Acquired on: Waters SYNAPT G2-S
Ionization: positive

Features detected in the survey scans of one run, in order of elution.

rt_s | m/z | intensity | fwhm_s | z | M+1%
42 | 142.949 | 1.5e3 | 21 | - | -
46 | 332.095 | 1.9e3 | 20 | - | -
46 | 123.056 | 1.4e3 | 24 | - | -
51 | 169.061 | 1.8e3 | 32 | - | -
51 | 253.078 | 1.6e3 | 20 | - | -
51 | 146.118 | 1.6e3 | 20 | - | -
51 | 154.062 | 1.6e3 | 29 | - | -
51 | 263.110 | 1.3e3 | 24 | - | -
51 | 124.076 | 1.3e3 | 24 | - | -
51 | 245.078 | 1.3e3 | 25 | - | -
51 | 152.056 | 1.2e3 | 25 | - | -
51 | 200.103 | 1.2e3 | 25 | - | -
54 | 142.939 | 2.3e3 | 17 | - | -
54 | 244.129 | 1.1e3 | 20 | - | -
54 | 198.037 | 1.0e3 | 15 | - | -
59 | 231.145 | 2.3e3 | 24 | - | -
59 | 136.015 | 2.1e3 | 15 | - | -
59 | 157.048 | 1.7e3 | 24 | - | -
59 | 459.955 | 1.1e3 | 15 | - | -
59 | 173.961 | 1.1e3 | 33 | - | -
59 | 224.053 | 1.0e3 | 12 | - | -
59 | 129.018 | 9.9e2 | 25 | - | -
59 | 354.129 | 9.5e2 | 16 | - | -
59 | 361.009 | 7.8e2 | 20 | - | -
59 | 365.041 | 7.5e2 | 28 | - | -
59 | 331.129 | 7.4e2 | 20 | - | -
59 | 170.060 | 7.1e2 | 16 | - | -
59 | 144.008 | 5.1e2 | 20 | - | -
63 | 157.014 | 2.3e3 | 20 | - | -
63 | 349.139 | 1.9e3 | 20 | 1 | 27
63 | 230.081 | 1.7e3 | 16 | - | -
63 | 180.052 | 1.7e3 | 20 | - | -
63 | 230.981 | 1.7e3 | 16 | - | -
63 | 350.124 | 1.6e3 | 16 | - | -
63 | 353.085 | 1.6e3 | 23 | - | -
63 | 230.187 | 1.6e3 | 20 | - | -
63 | 197.006 | 1.6e3 | 23 | - | -
63 | 229.097 | 1.4e3 | 16 | - | -
63 | 332.112 | 1.3e3 | 16 | - | -
63 | 196.083 | 1.2e3 | 28 | - | -
